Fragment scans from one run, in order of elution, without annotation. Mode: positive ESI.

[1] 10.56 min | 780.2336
mz,intensity
108.0864,27
115.0767,23
117.0908,65
157.1233,26
175.1314,52
195.1489,15
233.1734,100
267.1726,22
291.2145,31
297.0811,15
299.0650,16
337.1097,19
341.2771,16
357.0668,19
371.0951,16
380.7490,15
409.2726,17
431.0852,17
438.2845,15
447.2880,28
465.3817,42
505.3371,21
506.3279,16
609.4291,14
679.4689,20
737.5032,24
777.5817,23
778.5793,25

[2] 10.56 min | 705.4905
mz,intensity
189.1292,6
209.1133,8
211.0899,14
229.1500,9
233.0718,7
309.2786,17
311.2971,20
312.2945,22
313.0224,9
333.2052,8
339.2925,10
341.1963,7
365.1328,32
366.1326,10
367.1470,6
409.2790,6
417.2264,7
419.2366,11
420.2436,7
421.2096,12
467.3051,9
533.3926,7
545.4041,9
623.4380,6
702.4985,16
703.4633,11
703.5157,23
705.4896,100

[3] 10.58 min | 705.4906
mz,intensity
137.1355,6
141.0977,6
151.0982,5
189.1681,6
227.1247,8
228.1229,9
283.2615,9
287.1569,5
295.3192,6
303.0204,5
309.2792,15
311.2929,29
313.2567,5
339.2876,15
365.1352,28
366.1344,8
419.2314,7
421.2381,8
429.2789,6
429.8065,5
497.3363,7
505.3658,7
533.3733,14
679.4532,5
702.5068,8
703.4393,6
703.5013,19
705.4906,100

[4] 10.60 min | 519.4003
mz,intensity
107.0907,5
131.0860,3
155.1830,4
161.0889,4
179.1076,5
184.8937,4
215.1372,5
216.9246,5
217.1206,9
233.1112,9
235.1298,100
236.1283,17
237.1327,10
259.1641,4
291.1993,6
300.2789,5
408.2395,4
516.3676,5
517.3928,8
519.4016,30

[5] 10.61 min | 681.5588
mz,intensity
99.0440,8
138.0841,11
183.0971,7
199.0208,7
199.1208,8
199.1715,19
199.2156,7
200.1764,15
283.2574,15
293.2307,9
314.2704,7
337.1057,51
338.1104,18
340.2206,9
363.2484,8
365.1341,65
366.1410,8
367.1359,12
381.2281,9
397.2791,9
493.3517,7
601.4469,8
640.5074,8
678.4747,12
678.5964,10
679.5110,12
679.6264,8
681.5602,100

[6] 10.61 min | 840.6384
mz,intensity
115.0748,37
117.0905,35
157.1207,60
175.1318,100
186.1235,21
199.1238,17
215.1535,18
233.1748,44
255.1495,22
273.1865,22
291.2218,31
311.2900,25
349.2544,24
367.2188,20
389.2486,18
483.3636,16
505.3351,23
599.4494,18
601.4097,17
616.4639,22
621.4136,20
677.5048,16
793.5621,28
795.5445,29
836.7143,24
837.6093,27
837.6594,22
838.6351,22

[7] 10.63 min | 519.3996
mz,intensity
105.0694,3
147.0781,3
190.8973,5
217.1171,3
233.1162,3
234.1381,5
235.0090,4
235.1304,100
236.1385,14
256.2306,5
320.2265,5
457.3280,6
486.4366,3
517.2877,3
517.3770,7
519.3970,24

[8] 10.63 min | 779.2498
mz,intensity
99.0816,24
115.0767,22
117.0915,47
157.1201,36
159.1393,24
175.1326,100
215.1432,26
215.1679,26
233.1754,49
273.1893,19
349.2555,21
371.1011,22
389.2713,17
409.2667,23
429.0851,18
430.0861,17
445.1224,17
447.2919,34
448.3012,19
465.3725,28
466.3011,18
467.3142,20
505.3373,45
563.3730,30
679.4729,22
776.6627,17
777.5387,17
777.5891,20

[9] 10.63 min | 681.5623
mz,intensity
87.0474,9
114.0677,8
149.0970,9
164.1518,7
199.1699,28
209.1152,9
227.1436,7
264.2466,7
267.1261,7
283.2607,6
284.2560,9
304.1376,7
309.1189,6
319.1906,7
337.1064,34
338.1087,10
362.2281,7
365.1359,59
366.1400,19
371.2768,8
394.3275,7
401.2191,9
678.5125,10
678.5458,11
679.4276,7
679.4576,7
679.5454,12
681.5620,100

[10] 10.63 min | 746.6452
mz,intensity
115.0747,5
121.0993,5
133.0928,10
149.1304,7
155.1080,7
184.0713,67
190.1626,6
226.9546,7
227.1293,14
228.1252,9
284.2633,5
309.2764,100
310.2840,18
311.2911,28
312.2933,9
335.2937,5
337.1903,6
391.2472,6
397.2186,7
399.9327,6
603.5316,12
604.5253,8
678.6063,7
710.5188,8
725.8378,7
743.4915,7
743.5789,16
744.5821,10

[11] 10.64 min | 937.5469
mz,intensity
87.0464,1
117.0892,1
133.0857,1
279.2298,1
283.2649,2
307.2653,1
327.1485,1
337.1085,2
395.0304,3
396.0251,5
397.0198,1
413.0336,5
414.0372,3
415.0414,1
469.0966,2
470.1032,3
526.1690,2
527.1719,1
712.3569,1
768.4219,1
881.4895,1
933.6813,1
934.5697,1
934.7439,1
935.5352,7
935.6460,2
935.7236,1
937.5480,100

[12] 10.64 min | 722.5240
mz,intensity
99.0807,13
115.0760,19
117.0905,38
157.1216,16
175.1316,35
184.0742,16
186.1243,12
233.1748,47
244.1641,22
283.2616,100
284.2649,30
291.2164,14
331.2114,11
342.2198,12
349.2577,15
389.2510,15
411.3564,12
438.2806,11
447.2957,22
505.3327,29
561.3632,11
563.3782,19
621.4114,20
679.4678,24
719.5018,21
720.5175,14
720.6342,65
722.5136,14

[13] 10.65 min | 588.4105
mz,intensity
117.0923,56
175.1296,75
186.1231,40
233.1752,53
291.2179,32
301.1414,64
305.1586,31
307.1894,100
313.1961,41
331.2075,36
342.2160,79
380.2451,39
389.2496,73
398.3457,30
409.2720,37
409.7676,45
411.3619,30
447.2891,85
448.3024,43
467.3098,44
503.3216,42
505.3398,62
519.3779,63
534.3850,28
563.3608,44
585.3961,37
585.4822,39
586.4586,39

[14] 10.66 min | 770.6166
mz,intensity
101.1001,7
115.0754,8
160.1201,5
175.1306,5
184.0704,15
185.0726,5
194.9999,11
199.1666,13
215.1637,5
233.1735,10
241.2160,7
260.2388,7
261.1031,5
283.2679,10
284.2704,5
291.2219,5
297.2594,9
365.1380,6
403.2236,6
411.3641,6
658.4670,5
767.5353,14
767.5735,10
767.6193,9
768.5679,6
768.6055,8
768.6462,6
770.6175,100

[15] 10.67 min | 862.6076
mz,intensity
117.0874,17
157.1195,27
159.1366,16
175.1331,100
233.1756,49
262.2005,12
273.1828,16
291.2152,24
309.2256,15
349.2555,12
367.2660,12
389.2508,34
425.3121,21
425.3731,12
448.2940,13
483.3546,12
519.4019,21
563.3832,34
613.4832,14
679.4624,19
732.5423,23
737.4901,15
858.6855,20
859.5852,15
859.6717,15
860.5799,22
861.0997,14
862.5952,33

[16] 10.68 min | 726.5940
mz,intensity
117.0897,8
157.1255,14
175.1302,10
186.1231,11
233.1767,15
273.1820,19
291.2118,8
313.2003,6
351.2224,6
397.2238,6
398.4049,7
409.2695,9
409.7682,7
422.2849,7
438.2819,6
438.7891,8
445.2816,7
447.2830,10
496.3106,9
505.3342,10
563.3684,8
564.3767,8
621.4103,8
679.4412,6
723.5726,8
724.5200,8
724.5769,18
726.5946,100

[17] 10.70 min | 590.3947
mz,intensity
117.0910,39
175.1307,34
199.1666,51
231.1559,16
233.1721,27
244.1645,21
273.1810,19
305.1706,21
307.1844,41
313.1944,34
319.1795,20
331.2100,36
337.1061,19
371.2371,21
389.2536,70
409.2716,26
438.2746,17
445.2694,27
447.2925,48
448.2933,27
467.8116,21
505.3359,48
563.3754,21
587.4211,37
587.5455,87
588.4286,18
588.5504,55
590.3972,100

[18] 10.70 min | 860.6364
mz,intensity
99.0803,20
117.0899,33
157.1204,24
175.1329,59
186.1189,23
215.1417,26
215.1644,19
233.1737,34
234.1720,12
244.1694,12
291.2161,56
313.1966,13
407.3004,16
505.3296,12
523.3902,12
547.4103,15
621.4272,14
677.4299,14
679.4542,16
846.6377,12
856.5814,15
856.6316,13
857.1091,19
857.5936,21
857.6660,100
858.5891,56
858.6647,56
859.0709,35

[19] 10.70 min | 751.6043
mz,intensity
121.0958,6
163.0743,5
172.0058,5
183.1100,4
195.1252,5
207.0965,5
209.1507,5
227.2014,9
239.1585,5
309.2733,7
310.2816,11
311.2946,28
312.2970,16
313.3020,5
325.2785,4
385.2785,5
389.3123,6
427.2377,4
457.2881,5
497.3589,6
653.4534,5
725.8268,5
726.1533,4
748.5263,8
748.5812,6
749.5141,21
749.6111,4
751.6058,100

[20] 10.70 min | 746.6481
mz,intensity
133.0862,8
139.1468,4
177.1141,7
184.0728,32
189.1225,4
237.2185,4
279.2647,4
295.2209,4
309.2780,100
309.3339,7
310.2840,11
311.2988,21
325.2622,4
335.2174,5
397.2241,4
420.2437,4
465.3715,7
603.5421,4
678.6023,7
689.5826,4
703.5299,5
725.1001,6
725.8326,4
743.5308,9
743.6328,5
744.5062,5
744.5475,7
744.5937,8

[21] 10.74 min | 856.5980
mz,intensity
99.0804,13
101.0921,13
117.0904,36
151.1142,17
157.1266,19
173.1177,15
175.1312,44
176.1364,19
200.1189,15
204.1510,16
233.1709,24
234.1731,13
258.1623,20
283.2613,31
291.2106,15
309.2181,14
349.2608,13
367.2661,14
387.2397,15
389.2496,14
852.7112,41
853.6058,54
853.7144,100
854.1167,20
854.5726,24
854.6387,56
854.7033,33
856.6043,72

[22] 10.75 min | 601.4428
mz,intensity
123.1142,6
132.0857,6
177.0935,6
195.1021,11
195.1567,8
207.1356,9
219.0934,7
259.1631,6
275.2660,7
277.1408,7
278.1943,6
283.2619,13
289.1818,6
315.1517,10
317.1712,100
317.3605,7
318.1700,20
319.1882,23
320.1911,13
322.2444,6
329.2048,7
365.1388,8
433.3215,6
533.4416,6
598.4694,7
599.4232,14
599.4810,14
601.4363,69

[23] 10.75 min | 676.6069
mz,intensity
107.0849,4
137.0573,4
177.1128,4
195.0988,5
197.1271,6
238.0074,4
239.1473,6
267.1208,8
278.1394,4
283.2615,100
284.2650,21
285.2657,4
337.1035,20
337.2350,4
338.1190,5
365.1345,35
391.2532,7
395.3699,4
435.2755,4
443.3405,10
471.3546,5
483.3844,6
517.3952,4
610.9927,4
617.4407,5
673.4636,4
673.5129,8
674.5021,5

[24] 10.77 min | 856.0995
mz,intensity
115.0746,15
117.0903,40
157.1202,32
159.1358,24
175.1317,41
197.1126,16
200.1169,19
203.1274,35
229.1437,17
233.1726,28
258.1622,34
283.2614,46
284.2643,23
291.2129,27
316.1997,20
319.2111,13
377.2716,14
470.3361,17
505.3240,18
614.4461,14
738.5050,16
795.5415,16
852.7053,100
853.5903,28
853.6398,53
853.7154,78
854.5553,16
856.1073,35

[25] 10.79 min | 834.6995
mz,intensity
97.0987,8
117.0932,7
133.0890,9
175.1330,4
184.0754,4
215.1395,4
233.1715,9
266.2552,6
277.2148,5
290.1611,4
295.1139,4
309.2754,100
310.2811,22
311.2919,11
323.1451,3
353.3128,6
409.3583,4
441.3490,4
549.4212,5
563.3782,4
579.3923,4
634.5924,6
653.5860,7
817.6885,4
831.6047,10
831.6943,6
832.6032,4
834.6964,31

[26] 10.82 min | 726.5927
mz,intensity
117.0918,8
186.1217,11
279.0898,11
351.2253,10
371.2460,10
380.7467,8
389.2477,14
409.2630,23
438.2869,9
438.7894,9
447.2912,24
458.3118,11
467.3085,10
467.8115,22
496.3288,13
496.8301,21
505.3181,11
506.3395,11
525.3460,12
554.3751,9
583.3917,11
621.4128,15
622.4239,10
679.4559,24
680.4528,12
723.5747,20
724.5626,9
726.5933,100

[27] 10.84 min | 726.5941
mz,intensity
117.0892,9
176.1431,11
186.1250,7
297.0965,18
313.1945,9
332.2146,8
351.2245,11
380.2443,18
389.2510,29
409.2598,12
438.2914,20
438.7871,13
447.2892,23
448.2974,8
467.3023,13
496.3260,26
505.3326,25
506.3273,16
525.8513,16
554.8738,13
563.3773,16
564.3780,7
583.9099,8
621.4218,14
622.4213,10
679.4605,20
723.5607,15
726.5929,100

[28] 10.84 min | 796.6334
mz,intensity
123.1190,6
147.1126,6
150.1474,6
151.1139,7
167.1013,9
175.9531,6
177.0858,7
184.0689,19
223.1376,6
230.0871,8
267.0846,7
277.2079,7
283.1718,6
310.2786,9
311.2859,6
315.1440,7
320.2211,7
445.3684,8
487.3716,7
511.3476,6
524.5486,6
571.8354,6
594.4540,7
725.6367,6
733.5588,6
793.5881,7
794.5992,11
796.6328,100

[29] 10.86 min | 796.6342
mz,intensity
125.0946,7
135.0827,5
166.0912,6
205.2080,6
210.1584,7
235.2049,6
267.1655,6
284.2691,5
292.2235,6
295.2220,5
310.2750,6
311.2870,11
339.2883,6
347.1911,5
386.2720,5
395.2921,7
515.4120,7
526.9774,6
562.3839,7
563.3686,5
594.3742,6
618.6083,6
631.4418,7
640.4481,5
753.5800,5
793.5756,11
794.6069,8
796.6363,100

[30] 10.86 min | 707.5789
mz,intensity
93.0708,4
149.0952,4
161.1309,9
177.1572,4
185.1180,5
186.1239,4
195.1250,5
209.1195,5
301.2914,5
311.2887,14
312.2966,10
323.3054,4
339.2950,4
340.2657,4
365.1328,29
366.1361,9
393.2482,6
422.3154,5
427.2856,4
525.3524,5
554.3760,4
554.4244,5
571.4309,5
583.3877,4
641.4988,4
704.5228,5
705.5071,7
707.5796,100

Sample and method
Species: Homo sapiens
Instrument: maXis
Study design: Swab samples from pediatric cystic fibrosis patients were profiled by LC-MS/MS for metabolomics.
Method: maXis LC-MS/MS
Clinical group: pediatric cystic fibrosis
Project: Pediatric CF samples
Tags: Cystic fibrosis, pediatric
